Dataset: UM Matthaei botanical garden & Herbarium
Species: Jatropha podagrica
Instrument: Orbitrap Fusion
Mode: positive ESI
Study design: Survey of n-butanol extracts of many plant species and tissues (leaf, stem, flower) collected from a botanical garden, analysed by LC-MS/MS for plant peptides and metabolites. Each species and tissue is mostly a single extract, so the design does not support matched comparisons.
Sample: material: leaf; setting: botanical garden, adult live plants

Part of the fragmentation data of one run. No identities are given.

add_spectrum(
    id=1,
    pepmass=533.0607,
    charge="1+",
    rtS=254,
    peaks=[(361.0234, 57), (403.0338, 332), (421.0443, 142), (427.0356, 43), (433.0448, 113), (451.0505, 63), (487.0546, 484), (505.0648, 999)]
)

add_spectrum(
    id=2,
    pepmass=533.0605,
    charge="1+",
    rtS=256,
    peaks=[(133.1749, 50), (211.7857, 50), (330.7852, 44), (361.0224, 80), (385.0228, 52), (389.0183, 62), (403.0331, 317), (407.0226, 67), (421.0430, 176), (433.0449, 118), (445.0451, 59), (451.0590, 61), (487.0553, 305), (505.0646, 999)]
)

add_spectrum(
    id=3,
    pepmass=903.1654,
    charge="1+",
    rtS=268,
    peaks=[(369.0290, 367), (387.0386, 999), (399.0380, 439), (405.0490, 272), (411.0371, 134), (417.0495, 378), (429.0478, 207), (453.0502, 126), (471.0551, 251), (489.0694, 572), (663.0800, 914), (681.0927, 134), (693.0877, 144), (783.1242, 365)]
)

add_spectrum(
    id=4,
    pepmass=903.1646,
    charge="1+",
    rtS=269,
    peaks=[(369.0276, 484), (381.0289, 137), (387.0381, 999), (399.0383, 491), (405.0481, 188), (411.0391, 215), (417.0489, 353), (429.0481, 202), (471.0566, 290), (489.0694, 549), (663.0791, 866), (681.0920, 276), (693.0901, 141), (783.1248, 405)]
)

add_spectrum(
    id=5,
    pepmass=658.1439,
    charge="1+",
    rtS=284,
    peaks=[(54.9617, 53), (109.9543, 57), (186.8357, 58), (240.0427, 58), (327.0182, 101), (345.0274, 635), (363.0387, 214), (471.0592, 238), (617.1198, 320), (635.1276, 999), (646.7032, 72)]
)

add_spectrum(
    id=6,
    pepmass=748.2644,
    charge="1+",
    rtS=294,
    peaks=[(149.0594, 189), (167.0703, 192), (177.0545, 189), (181.0496, 421), (181.0857, 201), (191.0702, 999), (209.0809, 779), (219.1011, 83), (223.0425, 106), (263.0912, 231), (336.8699, 95), (385.1265, 179), (417.1563, 122), (745.8272, 78)]
)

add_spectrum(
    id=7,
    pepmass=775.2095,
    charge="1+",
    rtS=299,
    peaks=[(205.0488, 259), (223.0594, 405), (247.0609, 286), (277.0710, 273), (283.0593, 375), (289.0706, 229), (313.0705, 569), (337.0702, 440), (343.1021, 508), (367.0818, 455), (379.0804, 269), (397.0912, 381), (415.1027, 999), (433.1127, 316)]
)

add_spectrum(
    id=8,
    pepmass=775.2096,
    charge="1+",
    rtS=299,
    peaks=[(205.0494, 209), (223.0601, 352), (247.0603, 217), (277.0699, 200), (283.0594, 322), (289.0703, 227), (313.0710, 438), (337.0721, 215), (343.1024, 548), (367.0813, 390), (379.0812, 393), (397.0913, 341), (415.1023, 999), (433.1142, 310)]
)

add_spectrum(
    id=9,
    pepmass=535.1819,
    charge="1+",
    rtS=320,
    peaks=[(199.1861, 65), (222.7485, 57), (311.0551, 999), (336.9122, 73), (336.9489, 147), (341.0655, 488), (351.0824, 54), (365.0654, 639), (377.0659, 110), (389.0678, 75), (395.0751, 339), (407.0760, 226), (425.0864, 274), (443.0964, 111)]
)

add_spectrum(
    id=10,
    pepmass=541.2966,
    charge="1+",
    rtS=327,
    peaks=[(165.0880, 88), (177.0885, 339), (195.0985, 242), (207.0989, 999), (283.1510, 742), (301.1616, 141), (336.9464, 55), (336.9824, 79)]
)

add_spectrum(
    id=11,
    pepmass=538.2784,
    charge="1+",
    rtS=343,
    peaks=[(51.0756, 47), (104.1073, 999), (139.0591, 66), (184.0734, 972), (336.9937, 147), (337.0285, 109), (350.8220, 86), (406.8807, 77), (439.1340, 77), (538.2802, 489)]
)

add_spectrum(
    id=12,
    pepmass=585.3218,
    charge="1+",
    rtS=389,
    peaks=[(165.0883, 381), (177.0883, 205), (195.0989, 999), (207.0988, 538), (271.1527, 80), (283.1511, 341), (301.1617, 57)]
)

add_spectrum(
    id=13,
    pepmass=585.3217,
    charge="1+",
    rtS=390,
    peaks=[(165.0883, 281), (177.0889, 171), (195.0988, 999), (207.0983, 504), (271.1516, 79), (274.1540, 61), (283.1508, 430), (301.1602, 70), (336.9284, 92), (336.9670, 60), (344.2498, 54), (348.3731, 58), (385.7914, 54), (582.4120, 63)]
)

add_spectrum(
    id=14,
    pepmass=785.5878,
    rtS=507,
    peaks=[(184.0733, 999), (185.0768, 141), (785.5933, 164)]
)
